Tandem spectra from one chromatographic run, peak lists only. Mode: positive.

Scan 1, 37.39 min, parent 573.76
133.0862 3
149.0237 4
157.1224 41
159.1380 5
175.1329 100
176.1364 10
182.1907 3
227.2007 3
233.1747 34
291.2174 3
309.2283 3
353.1281 6
367.2691 3
413.2631 5

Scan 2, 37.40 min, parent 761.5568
157.1224 42
158.1264 5
159.1382 7
173.1171 4
175.1331 100
176.1358 13
227.1997 18
233.1747 31
291.2171 4
299.0610 6
300.0609 4
329.1802 4
354.3361 5
367.2680 4

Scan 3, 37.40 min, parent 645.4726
149.0235 100
157.1226 46
159.1379 6
167.0339 5
175.1329 70
233.1743 22
256.2630 9
264.0659 6
299.0617 15
304.0973 5
313.2742 7
362.1391 5
420.1814 5
536.2614 5

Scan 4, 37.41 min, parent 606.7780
133.0860 11
149.0234 11
157.1225 15
171.1381 23
175.1329 32
199.1693 5
211.9771 5
227.2005 31
233.1750 11
266.9586 11
283.2630 100
309.2787 32
323.0941 5
362.1388 6

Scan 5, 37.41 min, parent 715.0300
149.0233 100
157.1224 21
167.0340 12
175.1329 51
227.2004 61
233.1747 22
283.2631 21
299.0619 15
310.1585 21
313.2734 35
325.2717 21
329.1769 33
347.1878 13
413.2657 22

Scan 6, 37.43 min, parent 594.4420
175.1330 100
233.1747 46
239.0948 27
268.9782 12
285.0095 85
286.0097 24
287.0070 15
291.2164 11
299.0616 42
300.0621 12
355.0697 52
356.0703 23
357.0680 17
418.9956 12

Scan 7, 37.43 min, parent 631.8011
133.0861 16
149.0234 100
150.0269 11
157.1224 37
167.0341 13
175.1330 79
227.2006 20
228.2038 10
233.1744 29
285.0099 12
299.0614 21
353.2653 18
355.0696 16
357.0664 10

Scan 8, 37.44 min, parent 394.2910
57.0707 12
58.0741 2
71.0863 14
72.0896 4
149.0234 100
150.0267 57
151.0284 7
167.0339 3

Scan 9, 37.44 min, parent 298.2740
57.0707 58
67.0550 43
69.0707 97
71.0863 56
81.0705 91
83.0862 93
95.0861 100
97.1017 82
107.0860 27
109.1016 66
111.1172 32
121.1015 34
123.1171 36
135.1170 29

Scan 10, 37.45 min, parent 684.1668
149.0233 100
157.1221 26
175.1328 45
227.1998 17
233.1744 15
239.0945 13
285.0096 17
299.0628 13
353.2652 72
353.3031 18
354.2677 15
355.0692 15
359.0292 38
457.2627 14

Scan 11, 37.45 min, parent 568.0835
149.0234 47
157.1223 26
175.1329 43
211.9768 39
227.2005 100
266.9589 19
283.2628 39
284.2663 45
306.0904 16
323.0934 17
324.1006 16
368.3520 54
425.8277 16
566.4291 15

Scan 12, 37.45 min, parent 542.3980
150.0268 13
150.1125 28
157.1225 24
167.0342 25
175.1330 74
227.2004 100
228.2034 20
233.1746 24
264.0651 4
291.2159 4
299.0611 4
313.2740 4
362.1409 4
413.2664 17

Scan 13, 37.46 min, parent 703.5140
149.0234 100
157.1223 41
167.0339 8
175.1329 80
227.2001 22
233.1747 26
263.2369 11
285.0084 11
298.2726 8
299.0611 28
329.1781 10
355.0695 12
359.0260 10
362.1396 8

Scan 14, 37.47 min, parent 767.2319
171.1380 8
175.1329 21
176.1365 2
185.0808 2
199.1693 81
200.1726 7
227.2005 100
228.2038 10
233.1744 9
291.2151 2
311.2941 5

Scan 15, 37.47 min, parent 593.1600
149.0234 28
157.1223 45
171.1380 18
175.1329 100
227.2004 24
233.1745 38
239.0949 30
249.9923 13
285.0094 84
286.0098 20
299.0615 40
309.2784 22
355.0697 38
356.0704 13

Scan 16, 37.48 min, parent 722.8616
150.0267 13
157.1225 24
167.0339 26
171.1380 74
175.1329 70
199.1696 12
227.2005 100
228.2043 15
233.1750 21
309.2779 14
311.2939 15
484.4751 22
704.6055 29
705.6077 20

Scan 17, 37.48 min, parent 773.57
175.1329 15
211.9766 6
233.1746 8
307.2267 4
311.1661 20
323.0940 5
327.1868 5
329.1771 100
330.1799 15
347.1877 38
348.1902 6
433.2029 8
477.1933 35
478.1964 7

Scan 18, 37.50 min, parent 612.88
149.0234 77
227.2003 47
263.0573 48
306.1023 36
307.0994 63
316.0135 44
317.0107 57
319.0108 100
324.9791 41
341.9929 75
342.9904 92
344.9900 82
351.0890 46
437.1042 43

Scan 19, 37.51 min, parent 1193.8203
149.0234 37
150.0267 12
151.0283 3
167.0339 5
171.0053 8
189.0158 12
301.1407 42
302.1441 7
413.2659 100
414.2692 24
415.2726 2

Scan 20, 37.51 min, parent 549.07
140.0819 7
165.9713 13
181.9662 13
193.9657 6
211.9766 13
221.9609 100
222.9641 10
239.9714 63
246.0336 9
248.9477 15
265.9554 9
266.9583 66
283.9611 13
288.0803 16

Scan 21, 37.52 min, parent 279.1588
57.0707 9
71.0863 5
81.0705 2
95.0861 3
109.1016 2
118.9429 18
136.9532 9
149.0233 100
150.0267 9
160.9895 15
179.0001 27

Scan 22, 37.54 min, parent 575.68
159.1381 9
167.0340 7
175.1329 100
176.1361 12
182.1904 11
185.1145 7
233.1745 45
247.9971 14
249.9921 24
268.0027 7
335.1158 8
353.1267 27
413.2650 21
414.2690 7

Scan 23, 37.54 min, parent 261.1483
57.0707 20
71.0863 18
101.0601 3
111.0444 3
113.9641 2
121.0287 5
129.0546 2
141.9586 7
149.0233 100
150.0267 9
159.9691 6
164.9846 2
179.0002 3

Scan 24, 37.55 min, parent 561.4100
157.1225 15
167.0340 7
171.0992 18
171.1497 6
172.0959 6
173.0785 14
175.1329 40
176.1365 4
233.1745 14
233.9810 11
247.2416 4
282.2790 7
301.1409 22
413.2660 100

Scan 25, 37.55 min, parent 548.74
140.0818 7
165.9711 13
181.9660 12
193.9660 6
208.0179 6
211.9764 13
221.9608 100
239.9713 68
246.0338 9
248.9479 13
265.9560 8
266.9583 70
283.9611 12
288.0804 18

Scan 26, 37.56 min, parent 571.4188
159.1378 7
163.1328 9
167.0341 5
169.0263 6
175.1331 100
182.1902 84
227.2005 35
233.1752 43
234.1778 6
309.2268 10
367.2672 8
413.2647 30

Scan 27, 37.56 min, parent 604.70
149.0235 37
157.1224 19
175.1329 54
222.9907 17
233.1745 14
241.0020 21
335.1163 43
336.1193 8
353.1267 100
354.1301 18
371.0074 14
371.1380 8
465.2560 9
483.1319 14

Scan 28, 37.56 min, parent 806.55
171.0051 5
189.0157 7
301.1406 36
302.1442 20
303.1456 4
316.0127 4
341.9916 6
342.9901 2
413.2661 98
414.2693 100
415.2719 21
416.2745 2

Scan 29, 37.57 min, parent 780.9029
167.0340 25
175.1331 100
263.0574 30
319.0123 55
321.0064 30
329.1771 90
330.1793 38
344.9889 42
346.9855 28
347.1879 28
457.1150 29
477.1923 44
478.1937 24
569.2408 21

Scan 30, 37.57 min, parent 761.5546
157.1222 42
167.0339 19
175.1328 100
193.9657 20
211.9764 29
227.2008 34
233.1751 33
299.0605 18
307.0997 11
329.1776 20
354.3363 52
413.2683 17
418.2174 10
465.2430 21

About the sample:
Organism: Theonella swinhoei
Mass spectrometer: Q Exactive
Strain: yellow chemotype
Material: whole sponge
Dataset: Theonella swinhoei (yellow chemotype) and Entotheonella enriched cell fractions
